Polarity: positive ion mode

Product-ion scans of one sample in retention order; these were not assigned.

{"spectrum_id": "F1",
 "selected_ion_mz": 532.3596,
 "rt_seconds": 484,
 "msms": [[80.054, 1], [89.061, 3], [93.066, 1], [133.084, 2], [166.087, 2], [177.110, 2], [221.139, 1], [281.242, 1], [309.287, 1], [337.310, 1], [521.362, 2], [521.875, 2], [522.355, 1], [525.297, 1], [529.403, 1], [529.847, 1], [529.886, 1], [532.359, 100]]}

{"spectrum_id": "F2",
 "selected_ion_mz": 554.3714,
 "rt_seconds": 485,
 "msms": [[89.061, 1], [124.079, 1], [133.084, 3], [144.076, 2], [166.086, 2], [212.134, 1], [221.131, 1], [243.143, 2], [358.782, 1], [417.236, 2], [418.740, 1], [543.376, 2], [543.885, 3], [544.389, 2], [551.198, 1], [551.893, 2], [552.402, 3], [554.370, 100]]}

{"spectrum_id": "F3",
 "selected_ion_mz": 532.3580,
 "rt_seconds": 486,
 "msms": [[124.074, 1], [133.086, 2], [155.095, 1], [177.112, 2], [251.136, 1], [292.736, 1], [314.756, 1], [321.318, 1], [336.244, 1], [449.450, 1], [481.274, 1], [521.369, 4], [521.866, 1], [524.046, 1], [529.347, 1], [529.871, 2], [530.377, 3], [532.359, 100]]}

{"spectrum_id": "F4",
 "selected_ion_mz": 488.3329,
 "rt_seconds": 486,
 "msms": [[80.052, 3], [89.064, 5], [145.056, 5], [155.097, 3], [160.121, 4], [161.074, 3], [163.041, 4], [177.117, 4], [183.105, 3], [232.129, 3], [243.147, 4], [259.183, 4], [328.131, 3], [337.302, 4], [352.198, 3], [481.266, 4], [485.826, 4], [488.331, 100]]}

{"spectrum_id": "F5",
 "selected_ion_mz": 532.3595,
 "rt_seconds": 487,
 "msms": [[85.103, 2], [89.059, 4], [133.088, 6], [188.107, 2], [210.122, 2], [232.125, 2], [278.133, 2], [323.308, 2], [336.751, 3], [395.722, 2], [442.225, 2], [451.268, 2], [513.447, 2], [522.877, 2], [529.901, 2], [530.349, 4], [530.841, 2], [532.359, 100]]}

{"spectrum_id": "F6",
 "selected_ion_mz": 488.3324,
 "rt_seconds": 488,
 "msms": [[83.016, 2], [89.060, 5], [117.088, 3], [119.085, 2], [133.063, 2], [133.088, 2], [155.102, 2], [166.088, 2], [197.225, 2], [199.124, 2], [221.122, 3], [233.119, 3], [289.162, 2], [351.198, 2], [485.357, 3], [486.331, 2], [486.813, 2], [488.331, 100]]}

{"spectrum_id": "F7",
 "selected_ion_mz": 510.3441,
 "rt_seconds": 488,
 "msms": [[124.122, 2], [133.085, 5], [144.076, 5], [166.092, 3], [192.120, 3], [207.025, 3], [209.116, 3], [232.125, 3], [250.243, 2], [298.167, 3], [336.775, 3], [339.281, 4], [373.690, 3], [451.184, 3], [477.338, 3], [508.413, 3], [508.588, 4], [510.346, 100]]}

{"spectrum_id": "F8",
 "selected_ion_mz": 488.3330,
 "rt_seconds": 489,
 "msms": [[81.069, 2], [89.062, 2], [90.062, 3], [121.102, 2], [123.079, 4], [166.085, 3], [177.114, 2], [217.124, 2], [233.111, 5], [239.151, 3], [261.231, 2], [265.146, 2], [351.710, 2], [380.280, 2], [477.330, 3], [486.034, 3], [486.402, 2], [488.332, 100]]}

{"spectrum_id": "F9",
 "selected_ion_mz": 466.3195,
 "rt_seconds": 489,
 "msms": [[85.098, 11], [89.060, 8], [107.086, 6], [124.080, 6], [133.085, 10], [134.094, 7], [177.111, 21], [187.149, 6], [210.114, 8], [301.110, 7], [308.182, 7], [329.186, 6], [427.366, 8], [445.325, 7], [445.376, 14], [450.817, 7], [464.306, 10], [466.318, 100]]}

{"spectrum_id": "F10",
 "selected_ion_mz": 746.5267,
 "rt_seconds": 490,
 "msms": [[117.090, 62], [175.128, 29], [185.115, 28], [215.145, 73], [233.176, 28], [244.163, 47], [255.159, 27], [302.197, 31], [309.282, 38], [311.290, 29], [689.517, 43], [742.984, 38], [743.468, 48], [743.538, 92], [743.986, 44], [744.475, 100], [744.527, 40], [744.978, 76]]}

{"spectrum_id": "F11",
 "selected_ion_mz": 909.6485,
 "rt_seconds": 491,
 "msms": [[184.074, 2], [309.276, 3], [310.279, 2], [311.294, 2], [769.512, 1], [889.040, 2], [905.595, 5], [905.647, 4], [905.684, 2], [906.073, 3], [906.557, 4], [906.613, 3], [906.652, 3], [907.049, 2], [907.567, 5], [908.036, 2], [908.086, 3], [909.646, 100]]}

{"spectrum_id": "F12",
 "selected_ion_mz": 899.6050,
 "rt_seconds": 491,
 "msms": [[117.090, 3], [155.105, 3], [199.131, 4], [221.152, 3], [311.176, 3], [311.293, 14], [323.254, 3], [463.273, 3], [811.528, 3], [895.545, 4], [895.628, 11], [896.040, 6], [896.589, 8], [897.048, 6], [897.597, 12], [897.694, 3], [898.072, 5], [899.604, 100]]}

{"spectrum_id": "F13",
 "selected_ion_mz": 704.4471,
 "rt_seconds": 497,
 "msms": [[111.072, 8], [125.096, 8], [171.136, 11], [199.133, 18], [243.116, 7], [283.261, 8], [307.267, 11], [309.278, 24], [449.295, 8], [700.972, 17], [701.461, 55], [701.753, 18], [701.948, 36], [702.111, 10], [702.455, 27], [702.498, 32], [702.553, 8], [704.452, 100]]}

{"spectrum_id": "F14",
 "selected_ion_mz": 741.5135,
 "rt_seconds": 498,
 "msms": [[133.085, 3], [165.091, 3], [184.074, 3], [217.103, 3], [309.273, 7], [311.296, 7], [321.243, 3], [325.277, 3], [331.170, 5], [737.962, 5], [738.468, 12], [738.952, 4], [739.028, 4], [739.160, 4], [739.486, 12], [739.786, 5], [739.979, 7], [741.512, 100]]}

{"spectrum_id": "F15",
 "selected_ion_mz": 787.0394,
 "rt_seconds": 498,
 "msms": [[283.265, 4], [309.282, 10], [310.278, 8], [311.296, 5], [700.964, 4], [745.514, 5], [782.992, 7], [783.510, 7], [783.564, 13], [783.881, 4], [784.006, 11], [784.496, 8], [784.566, 10], [784.605, 5], [784.998, 6], [785.042, 6], [785.536, 72], [787.041, 100]]}

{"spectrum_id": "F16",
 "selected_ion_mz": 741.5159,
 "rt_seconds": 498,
 "msms": [[199.119, 3], [309.279, 14], [311.299, 6], [327.193, 3], [427.292, 3], [565.368, 3], [574.447, 3], [575.860, 3], [652.917, 4], [737.467, 3], [737.511, 4], [737.950, 6], [738.470, 7], [738.972, 6], [739.471, 11], [739.517, 7], [739.956, 7], [741.512, 100]]}

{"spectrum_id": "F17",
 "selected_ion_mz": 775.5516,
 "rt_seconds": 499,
 "msms": [[81.032, 22], [115.078, 18], [117.090, 27], [173.113, 21], [175.133, 38], [186.122, 32], [215.140, 26], [233.176, 35], [244.163, 30], [273.188, 21], [291.217, 20], [772.004, 19], [772.480, 20], [772.522, 30], [773.021, 29], [773.534, 100], [773.984, 61], [775.555, 35]]}

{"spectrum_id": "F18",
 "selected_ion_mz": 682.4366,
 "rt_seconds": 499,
 "msms": [[81.069, 15], [166.127, 17], [171.137, 15], [221.141, 9], [283.266, 11], [307.245, 9], [309.283, 18], [310.285, 13], [311.298, 10], [382.155, 10], [399.244, 12], [678.434, 10], [678.938, 18], [679.339, 9], [679.479, 70], [679.947, 32], [680.462, 68], [682.434, 100]]}

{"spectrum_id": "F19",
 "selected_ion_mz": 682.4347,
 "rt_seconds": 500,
 "msms": [[192.128, 6], [227.123, 8], [261.232, 6], [309.278, 17], [339.332, 11], [401.227, 8], [403.240, 6], [421.211, 6], [511.423, 7], [577.403, 9], [638.916, 8], [677.445, 6], [678.956, 20], [679.452, 44], [679.957, 44], [680.452, 35], [680.761, 10], [682.438, 100]]}

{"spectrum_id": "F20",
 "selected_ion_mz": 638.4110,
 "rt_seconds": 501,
 "msms": [[133.083, 15], [142.042, 12], [171.135, 17], [199.137, 13], [309.269, 18], [339.330, 10], [381.259, 10], [507.836, 15], [539.340, 10], [560.336, 11], [589.361, 10], [617.534, 12], [635.358, 13], [635.460, 36], [635.926, 21], [636.406, 23], [636.452, 31], [638.412, 100]]}

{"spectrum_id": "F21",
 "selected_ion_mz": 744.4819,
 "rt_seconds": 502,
 "msms": [[133.089, 12], [159.119, 10], [283.261, 14], [293.288, 7], [309.277, 22], [310.286, 8], [311.289, 10], [387.292, 8], [558.092, 10], [585.399, 9], [740.487, 13], [740.520, 16], [741.503, 38], [741.568, 20], [741.994, 23], [742.483, 16], [742.530, 17], [744.480, 100]]}

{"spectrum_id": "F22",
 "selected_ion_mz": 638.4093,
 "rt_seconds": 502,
 "msms": [[121.103, 9], [171.138, 23], [183.101, 9], [210.123, 10], [233.089, 9], [248.835, 10], [309.269, 18], [323.877, 12], [403.345, 10], [423.372, 15], [467.359, 9], [635.405, 13], [635.455, 22], [635.495, 15], [635.919, 23], [636.415, 18], [636.900, 9], [638.413, 100]]}

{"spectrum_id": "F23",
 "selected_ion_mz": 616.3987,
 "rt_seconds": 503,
 "msms": [[241.942, 23], [243.940, 28], [246.920, 23], [247.933, 38], [254.924, 21], [267.942, 45], [287.939, 24], [289.938, 24], [308.938, 22], [331.953, 58], [413.977, 35], [455.981, 35], [475.989, 39], [477.988, 26], [540.005, 49], [613.425, 92], [614.423, 82], [616.395, 100]]}

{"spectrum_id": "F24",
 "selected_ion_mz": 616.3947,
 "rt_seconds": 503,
 "msms": [[185.947, 29], [241.947, 20], [243.941, 22], [245.935, 43], [247.934, 24], [287.949, 28], [311.943, 28], [331.955, 29], [351.965, 21], [393.975, 22], [413.969, 29], [475.995, 50], [477.985, 55], [540.003, 45], [558.018, 35], [613.434, 100], [614.425, 34], [616.402, 72]]}

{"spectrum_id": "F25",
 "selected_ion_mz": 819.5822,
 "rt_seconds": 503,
 "msms": [[135.115, 4], [184.073, 5], [191.106, 4], [259.143, 5], [283.266, 8], [309.280, 7], [310.286, 6], [815.563, 39], [816.070, 19], [816.513, 20], [816.571, 13], [817.024, 9], [817.483, 6], [817.542, 9], [817.580, 11], [818.005, 12], [818.058, 5], [819.582, 100]]}

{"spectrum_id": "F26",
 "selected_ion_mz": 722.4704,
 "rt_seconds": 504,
 "msms": [[160.129, 8], [203.120, 8], [281.225, 8], [309.276, 17], [311.300, 9], [313.207, 10], [337.236, 12], [339.323, 9], [461.227, 9], [705.560, 10], [719.506, 24], [719.639, 9], [719.955, 17], [720.375, 9], [720.447, 9], [720.496, 21], [720.968, 11], [722.463, 100]]}

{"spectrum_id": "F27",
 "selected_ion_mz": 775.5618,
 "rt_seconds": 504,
 "msms": [[115.075, 5], [185.114, 5], [215.139, 3], [244.165, 3], [283.267, 3], [309.281, 3], [339.321, 3], [447.298, 3], [754.505, 3], [771.523, 12], [772.021, 15], [772.508, 12], [772.573, 3], [773.015, 3], [773.501, 9], [773.557, 7], [774.001, 5], [775.555, 100]]}

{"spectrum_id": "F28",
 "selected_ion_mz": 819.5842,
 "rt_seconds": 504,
 "msms": [[186.120, 5], [283.264, 5], [309.281, 6], [311.290, 5], [323.257, 10], [736.484, 5], [764.834, 5], [792.027, 4], [815.378, 5], [815.561, 46], [815.959, 6], [816.055, 97], [816.164, 7], [816.554, 60], [817.032, 15], [817.563, 30], [818.028, 20], [819.584, 100]]}

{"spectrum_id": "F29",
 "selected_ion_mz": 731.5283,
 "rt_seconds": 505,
 "msms": [[90.064, 1], [101.061, 3], [133.087, 3], [149.046, 2], [212.137, 2], [309.284, 2], [413.252, 2], [670.255, 2], [710.564, 2], [711.530, 2], [727.971, 2], [728.198, 2], [728.485, 5], [728.990, 2], [729.482, 11], [729.637, 2], [729.946, 2], [731.527, 100]]}

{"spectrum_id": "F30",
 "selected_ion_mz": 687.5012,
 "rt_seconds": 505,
 "msms": [[89.060, 3], [177.110, 3], [192.137, 2], [223.062, 3], [299.068, 2], [355.072, 4], [356.064, 3], [359.023, 3], [361.020, 2], [373.103, 3], [684.432, 3], [684.480, 10], [684.934, 4], [684.972, 4], [685.426, 11], [685.496, 8], [685.935, 5], [687.502, 100]]}

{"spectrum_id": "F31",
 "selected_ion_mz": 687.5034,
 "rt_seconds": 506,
 "msms": [[109.102, 2], [177.110, 2], [233.174, 2], [283.259, 3], [299.064, 3], [361.025, 2], [371.109, 2], [375.195, 3], [403.248, 3], [404.255, 2], [679.901, 2], [684.406, 3], [684.485, 5], [684.971, 2], [685.470, 6], [685.503, 6], [685.917, 3], [687.504, 100]]}

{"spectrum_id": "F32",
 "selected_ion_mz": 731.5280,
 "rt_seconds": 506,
 "msms": [[199.129, 4], [209.124, 3], [309.275, 4], [337.231, 3], [341.330, 3], [419.226, 4], [568.489, 4], [728.111, 4], [728.409, 3], [728.515, 6], [728.828, 3], [728.973, 4], [729.400, 3], [729.477, 9], [729.546, 5], [729.790, 4], [729.965, 7], [731.530, 100]]}

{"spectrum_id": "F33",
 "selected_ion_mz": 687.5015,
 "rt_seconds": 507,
 "msms": [[161.138, 2], [225.040, 4], [278.236, 1], [283.264, 3], [299.069, 1], [309.284, 2], [311.296, 2], [372.111, 2], [403.246, 2], [683.481, 2], [683.920, 2], [684.460, 5], [684.972, 4], [685.216, 2], [685.486, 9], [685.924, 2], [685.965, 3], [687.501, 100]]}

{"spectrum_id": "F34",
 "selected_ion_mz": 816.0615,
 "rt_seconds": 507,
 "msms": [[99.050, 2], [213.159, 3], [310.277, 4], [338.242, 3], [443.268, 3], [785.501, 3], [802.008, 3], [812.013, 10], [812.189, 3], [812.534, 16], [812.964, 3], [813.040, 9], [813.143, 3], [813.531, 14], [814.004, 3], [814.090, 6], [814.491, 6], [816.059, 100]]}

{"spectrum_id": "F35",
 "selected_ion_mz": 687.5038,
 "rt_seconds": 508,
 "msms": [[133.090, 3], [139.115, 2], [157.131, 2], [189.123, 1], [233.173, 2], [271.286, 2], [309.283, 3], [312.294, 2], [321.205, 2], [479.967, 2], [527.342, 2], [666.477, 2], [684.458, 7], [684.962, 6], [685.465, 10], [685.566, 2], [685.922, 3], [687.499, 100]]}

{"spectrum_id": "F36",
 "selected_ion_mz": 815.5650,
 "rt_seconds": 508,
 "msms": [[195.098, 2], [199.134, 3], [309.272, 3], [311.291, 4], [383.206, 2], [753.971, 2], [802.371, 2], [811.514, 9], [811.600, 5], [811.988, 3], [812.038, 8], [812.531, 20], [812.592, 7], [813.037, 10], [813.528, 13], [813.571, 15], [814.053, 3], [815.559, 100]]}

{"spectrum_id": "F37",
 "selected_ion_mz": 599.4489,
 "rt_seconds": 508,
 "msms": [[99.042, 2], [139.116, 1], [180.113, 2], [279.232, 1], [301.170, 1], [324.217, 1], [330.740, 1], [358.776, 1], [395.717, 1], [514.319, 1], [560.503, 2], [586.384, 1], [595.909, 2], [596.396, 4], [596.471, 1], [597.373, 3], [597.441, 4], [599.449, 100]]}

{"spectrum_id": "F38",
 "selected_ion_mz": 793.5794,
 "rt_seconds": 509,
 "msms": [[81.072, 17], [99.080, 32], [117.089, 100], [175.132, 61], [204.155, 35], [233.174, 25], [262.192, 19], [291.213, 21], [291.713, 18], [367.212, 15], [465.345, 21], [789.517, 71], [790.014, 44], [790.512, 70], [791.020, 60], [791.539, 64], [792.006, 32], [793.570, 49]]}

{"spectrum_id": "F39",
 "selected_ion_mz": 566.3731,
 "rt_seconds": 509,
 "msms": [[101.891, 29], [157.084, 8], [163.110, 8], [164.114, 8], [183.101, 8], [189.007, 10], [281.293, 29], [282.272, 21], [282.300, 10], [283.101, 9], [283.265, 14], [284.269, 8], [513.865, 9], [563.411, 11], [563.565, 63], [564.352, 9], [564.574, 18], [566.373, 100]]}

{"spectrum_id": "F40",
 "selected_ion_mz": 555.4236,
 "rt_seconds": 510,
 "msms": [[96.090, 3], [98.106, 3], [119.091, 3], [185.106, 3], [221.232, 3], [224.159, 3], [273.110, 3], [311.258, 3], [345.176, 3], [353.169, 4], [367.334, 3], [535.511, 3], [538.497, 3], [552.516, 3], [552.875, 4], [553.302, 5], [553.381, 6], [555.421, 100]]}

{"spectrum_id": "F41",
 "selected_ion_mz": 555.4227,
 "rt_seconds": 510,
 "msms": [[90.066, 3], [99.121, 4], [139.073, 3], [255.989, 4], [277.242, 3], [299.154, 3], [309.010, 3], [317.039, 3], [385.297, 3], [474.880, 4], [486.991, 3], [493.271, 4], [552.035, 3], [552.428, 3], [552.717, 5], [552.884, 3], [553.848, 6], [555.420, 100]]}

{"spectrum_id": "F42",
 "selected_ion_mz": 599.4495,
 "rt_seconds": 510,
 "msms": [[121.090, 3], [149.100, 3], [172.103, 3], [175.135, 3], [199.144, 3], [203.182, 5], [277.178, 3], [317.182, 3], [345.199, 3], [351.180, 3], [560.513, 5], [596.223, 3], [596.389, 3], [596.425, 5], [597.441, 5], [597.715, 2], [597.878, 4], [599.450, 100]]}

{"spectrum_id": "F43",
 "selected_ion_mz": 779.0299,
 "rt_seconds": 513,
 "msms": [[87.043, 44], [147.083, 19], [175.136, 25], [193.139, 24], [207.015, 26], [244.160, 20], [277.205, 22], [495.328, 22], [692.453, 40], [769.415, 18], [774.994, 33], [775.448, 31], [775.518, 51], [775.997, 57], [776.507, 50], [776.994, 37], [777.039, 35], [779.023, 100]]}

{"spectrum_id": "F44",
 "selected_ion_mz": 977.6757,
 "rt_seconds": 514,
 "msms": [[227.200, 5], [257.193, 4], [259.162, 4], [283.266, 5], [284.267, 5], [309.275, 5], [870.894, 4], [973.666, 10], [973.783, 4], [974.070, 4], [974.119, 6], [974.252, 5], [974.635, 11], [974.747, 6], [975.584, 6], [975.652, 13], [976.119, 7], [977.674, 100]]}

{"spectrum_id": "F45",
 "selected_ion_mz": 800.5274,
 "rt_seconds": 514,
 "msms": [[99.079, 13], [175.131, 10], [206.138, 11], [519.295, 9], [721.948, 11], [777.542, 10], [795.538, 9], [796.514, 22], [796.568, 13], [797.003, 20], [797.052, 10], [797.508, 29], [797.598, 17], [798.056, 11], [798.511, 25], [798.564, 30], [799.022, 10], [800.537, 100]]}

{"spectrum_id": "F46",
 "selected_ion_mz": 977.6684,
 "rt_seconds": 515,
 "msms": [[419.340, 4], [489.360, 4], [700.463, 4], [762.431, 6], [857.016, 4], [902.887, 7], [937.534, 5], [951.625, 6], [966.564, 5], [973.649, 7], [973.708, 11], [974.109, 9], [974.611, 7], [974.673, 7], [975.090, 10], [975.609, 13], [975.689, 6], [977.675, 100]]}

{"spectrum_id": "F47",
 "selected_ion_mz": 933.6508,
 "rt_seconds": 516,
 "msms": [[117.090, 6], [227.198, 4], [228.207, 4], [307.257, 5], [845.585, 4], [929.550, 6], [929.611, 11], [929.678, 9], [930.068, 4], [930.241, 4], [930.602, 7], [930.684, 4], [931.595, 8], [931.658, 6], [931.712, 4], [932.098, 5], [932.134, 4], [933.651, 100]]}

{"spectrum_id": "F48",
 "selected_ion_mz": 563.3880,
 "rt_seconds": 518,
 "msms": [[175.127, 11], [200.978, 9], [231.221, 9], [233.170, 13], [267.168, 9], [281.296, 64], [282.281, 100], [283.282, 14], [299.307, 9], [309.344, 9], [310.312, 52], [311.309, 11], [323.249, 9], [409.282, 14], [560.376, 26], [560.873, 15], [561.394, 55], [563.390, 19]]}

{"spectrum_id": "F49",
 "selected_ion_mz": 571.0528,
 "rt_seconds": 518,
 "msms": [[149.134, 19], [240.065, 17], [261.227, 23], [309.242, 21], [311.306, 22], [312.294, 17], [367.362, 21], [381.350, 19], [383.330, 23], [389.234, 19], [410.287, 16], [411.353, 21], [503.322, 16], [554.223, 16], [568.360, 24], [568.415, 26], [569.404, 27], [571.053, 100]]}

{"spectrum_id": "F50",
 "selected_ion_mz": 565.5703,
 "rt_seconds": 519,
 "msms": [[99.081, 16], [117.090, 29], [171.115, 13], [175.134, 18], [247.830, 17], [281.295, 77], [282.279, 100], [283.276, 13], [309.318, 14], [310.309, 51], [311.308, 20], [312.321, 13], [562.569, 84], [563.334, 19], [563.366, 38], [563.423, 14], [563.567, 54], [565.568, 75]]}

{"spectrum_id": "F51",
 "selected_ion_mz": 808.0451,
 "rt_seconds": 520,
 "msms": [[117.094, 16], [175.137, 19], [216.130, 17], [309.280, 31], [310.279, 18], [311.305, 20], [726.506, 14], [727.985, 17], [804.029, 16], [804.537, 50], [804.599, 18], [805.028, 42], [805.524, 20], [805.565, 46], [805.848, 15], [806.008, 29], [806.503, 55], [808.043, 100]]}

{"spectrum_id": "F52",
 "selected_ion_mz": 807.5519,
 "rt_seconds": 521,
 "msms": [[87.042, 10], [113.058, 13], [249.222, 8], [309.277, 13], [439.241, 8], [546.375, 7], [577.323, 9], [730.465, 7], [788.487, 7], [803.544, 22], [804.000, 13], [804.035, 15], [804.576, 15], [805.018, 8], [805.508, 25], [805.566, 17], [806.034, 11], [807.546, 100]]}

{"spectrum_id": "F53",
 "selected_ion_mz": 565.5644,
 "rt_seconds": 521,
 "msms": [[101.105, 8], [117.089, 13], [220.175, 8], [281.294, 50], [282.281, 100], [283.283, 22], [300.307, 12], [302.206, 12], [309.316, 14], [310.312, 75], [311.313, 22], [327.344, 10], [371.232, 8], [562.397, 16], [562.565, 61], [563.366, 22], [563.570, 28], [565.561, 70]]}

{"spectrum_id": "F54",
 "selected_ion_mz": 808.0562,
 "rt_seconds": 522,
 "msms": [[152.114, 9], [184.074, 15], [247.827, 9], [283.264, 12], [307.274, 9], [311.291, 8], [505.321, 11], [592.769, 9], [638.480, 8], [724.983, 9], [749.983, 8], [804.009, 12], [804.036, 13], [804.107, 10], [804.533, 26], [805.531, 21], [806.536, 18], [808.047, 100]]}

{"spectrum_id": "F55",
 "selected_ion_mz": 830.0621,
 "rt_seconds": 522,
 "msms": [[117.084, 27], [175.134, 25], [186.123, 31], [199.142, 22], [215.145, 24], [243.159, 31], [244.169, 36], [302.710, 26], [309.273, 37], [311.296, 35], [806.558, 26], [807.053, 34], [826.593, 26], [827.526, 47], [827.565, 35], [827.668, 26], [828.523, 34], [830.051, 100]]}

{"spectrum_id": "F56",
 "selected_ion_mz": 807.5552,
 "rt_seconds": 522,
 "msms": [[115.074, 47], [233.172, 57], [283.264, 45], [294.166, 43], [294.219, 45], [325.263, 55], [333.270, 45], [405.790, 48], [723.987, 76], [759.190, 50], [803.515, 54], [803.574, 100], [804.030, 62], [804.527, 97], [804.577, 86], [805.061, 48], [805.489, 43], [805.552, 81]]}

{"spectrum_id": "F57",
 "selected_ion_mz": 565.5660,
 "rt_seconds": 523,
 "msms": [[117.092, 6], [281.292, 37], [282.280, 94], [283.283, 21], [299.310, 10], [309.329, 20], [310.274, 6], [310.314, 68], [311.318, 18], [327.337, 18], [343.250, 7], [525.389, 8], [525.857, 6], [562.566, 36], [563.373, 14], [563.438, 9], [563.576, 26], [565.569, 100]]}

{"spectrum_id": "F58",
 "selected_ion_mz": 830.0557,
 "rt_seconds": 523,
 "msms": [[115.074, 14], [117.092, 26], [175.138, 14], [186.123, 29], [214.141, 15], [273.186, 20], [283.260, 16], [389.251, 20], [447.289, 17], [689.405, 16], [826.052, 27], [826.561, 31], [827.040, 15], [827.528, 18], [827.588, 36], [828.054, 15], [828.543, 30], [830.059, 100]]}

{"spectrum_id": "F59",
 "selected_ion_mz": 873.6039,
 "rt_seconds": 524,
 "msms": [[123.119, 7], [199.130, 9], [307.264, 10], [309.276, 28], [311.299, 8], [693.448, 9], [786.017, 8], [789.513, 11], [790.526, 7], [792.074, 8], [869.572, 48], [870.078, 55], [870.583, 30], [870.652, 9], [871.565, 20], [871.626, 21], [872.062, 10], [873.605, 100]]}

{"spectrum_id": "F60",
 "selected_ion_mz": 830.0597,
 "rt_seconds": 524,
 "msms": [[243.153, 14], [244.164, 23], [283.271, 17], [307.266, 13], [309.277, 14], [310.284, 17], [563.375, 13], [655.881, 13], [826.016, 18], [826.542, 40], [826.999, 16], [827.052, 34], [827.422, 20], [827.529, 24], [827.599, 27], [827.935, 12], [828.529, 18], [830.063, 100]]}

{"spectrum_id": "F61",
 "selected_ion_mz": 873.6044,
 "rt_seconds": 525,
 "msms": [[283.259, 5], [307.263, 8], [309.278, 15], [331.240, 5], [788.506, 8], [790.510, 8], [791.015, 6], [869.565, 19], [869.647, 10], [869.745, 4], [870.068, 27], [870.576, 34], [871.067, 13], [871.474, 5], [871.587, 19], [871.629, 14], [871.681, 8], [873.605, 100]]}

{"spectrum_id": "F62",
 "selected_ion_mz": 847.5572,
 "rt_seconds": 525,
 "msms": [[175.130, 19], [199.110, 8], [259.170, 8], [283.260, 8], [307.263, 13], [309.288, 12], [367.298, 8], [392.261, 9], [655.461, 9], [761.009, 9], [767.492, 9], [843.571, 35], [844.078, 23], [844.579, 100], [845.079, 77], [845.585, 61], [845.761, 9], [847.555, 51]]}

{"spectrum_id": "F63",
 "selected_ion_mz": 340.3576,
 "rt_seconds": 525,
 "msms": [[79.055, 8], [95.086, 6], [111.117, 8], [114.126, 5], [128.147, 6], [135.117, 5], [163.111, 6], [182.155, 6], [200.198, 5], [225.069, 5], [254.256, 6], [282.284, 7], [303.158, 5], [321.301, 5], [323.179, 6], [337.219, 8], [338.342, 12], [340.361, 100]]}

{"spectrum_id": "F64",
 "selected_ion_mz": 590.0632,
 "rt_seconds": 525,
 "msms": [[80.956, 7], [81.030, 8], [95.087, 8], [158.106, 8], [165.087, 7], [241.993, 7], [274.187, 8], [293.203, 8], [309.326, 12], [310.315, 14], [421.233, 8], [586.712, 7], [587.416, 7], [587.550, 100], [588.402, 14], [588.439, 9], [588.553, 37], [590.066, 36]]}

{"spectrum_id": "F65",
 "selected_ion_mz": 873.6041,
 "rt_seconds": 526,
 "msms": [[186.126, 3], [283.268, 3], [307.259, 5], [311.292, 4], [790.520, 4], [791.034, 3], [791.520, 3], [868.051, 3], [869.567, 15], [870.073, 25], [870.572, 19], [871.038, 3], [871.081, 7], [871.192, 3], [871.573, 13], [871.620, 12], [872.065, 8], [873.598, 100]]}

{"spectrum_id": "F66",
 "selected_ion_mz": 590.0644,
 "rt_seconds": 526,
 "msms": [[150.144, 11], [173.079, 11], [188.097, 14], [236.094, 12], [267.260, 12], [307.186, 14], [422.037, 12], [427.337, 11], [479.273, 11], [571.555, 12], [586.375, 11], [587.373, 12], [587.423, 23], [587.545, 100], [587.914, 12], [588.403, 30], [588.557, 61], [590.063, 100]]}

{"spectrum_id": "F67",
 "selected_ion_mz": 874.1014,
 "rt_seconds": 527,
 "msms": [[133.088, 3], [283.261, 3], [309.278, 4], [331.273, 4], [789.010, 6], [789.509, 3], [791.010, 3], [869.572, 6], [870.072, 26], [870.570, 19], [871.073, 12], [871.567, 7], [871.620, 12], [872.053, 7], [872.105, 5], [872.538, 6], [872.596, 20], [874.106, 100]]}

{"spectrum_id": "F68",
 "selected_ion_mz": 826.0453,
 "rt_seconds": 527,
 "msms": [[207.130, 8], [217.119, 8], [261.236, 8], [307.211, 9], [307.264, 14], [309.277, 20], [395.242, 10], [657.470, 8], [746.480, 10], [805.563, 9], [822.030, 15], [822.533, 32], [823.030, 36], [823.163, 9], [823.523, 35], [823.588, 27], [824.033, 33], [826.049, 100]]}

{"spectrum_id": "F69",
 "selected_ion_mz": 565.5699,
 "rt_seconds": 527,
 "msms": [[117.090, 9], [124.075, 4], [134.110, 6], [234.180, 5], [281.266, 7], [281.295, 24], [282.278, 100], [283.282, 21], [299.302, 12], [309.329, 13], [310.309, 79], [311.316, 20], [327.335, 21], [562.356, 4], [562.568, 52], [563.389, 10], [563.568, 34], [565.567, 83]]}

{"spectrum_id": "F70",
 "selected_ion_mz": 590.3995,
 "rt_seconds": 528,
 "msms": [[106.965, 8], [155.078, 9], [159.089, 8], [235.164, 8], [244.170, 9], [249.155, 9], [285.162, 8], [310.318, 10], [358.651, 8], [585.169, 8], [587.072, 8], [587.383, 20], [587.447, 10], [587.551, 90], [587.625, 8], [588.202, 9], [588.552, 44], [590.401, 100]]}

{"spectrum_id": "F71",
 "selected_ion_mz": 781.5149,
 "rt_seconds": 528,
 "msms": [[117.095, 10], [215.129, 11], [283.266, 36], [293.218, 12], [307.265, 17], [309.276, 27], [309.309, 12], [310.279, 10], [371.235, 11], [777.491, 11], [777.616, 10], [778.008, 20], [778.510, 25], [778.987, 14], [779.508, 33], [779.606, 12], [780.001, 33], [781.516, 100]]}

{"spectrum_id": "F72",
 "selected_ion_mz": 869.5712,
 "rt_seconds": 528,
 "msms": [[309.279, 20], [323.259, 12], [371.231, 10], [782.024, 17], [788.024, 9], [793.177, 7], [861.573, 8], [865.587, 14], [865.650, 8], [866.046, 8], [866.256, 13], [866.557, 12], [866.620, 7], [866.908, 8], [867.039, 9], [867.073, 12], [867.617, 29], [869.575, 100]]}

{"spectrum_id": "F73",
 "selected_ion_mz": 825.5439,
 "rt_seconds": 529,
 "msms": [[101.059, 12], [133.094, 9], [283.268, 9], [307.259, 15], [309.281, 23], [335.288, 8], [737.986, 7], [771.455, 6], [814.559, 5], [820.905, 7], [821.532, 9], [821.573, 5], [822.023, 13], [822.526, 10], [822.624, 8], [823.574, 12], [823.620, 8], [825.547, 100]]}

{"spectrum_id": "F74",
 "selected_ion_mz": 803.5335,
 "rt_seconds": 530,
 "msms": [[117.091, 8], [307.263, 10], [309.276, 47], [641.367, 11], [714.951, 8], [724.479, 12], [725.503, 11], [755.466, 11], [799.539, 8], [800.025, 10], [800.465, 8], [800.521, 10], [800.546, 10], [800.838, 9], [801.026, 13], [801.580, 25], [802.025, 23], [803.528, 100]]}
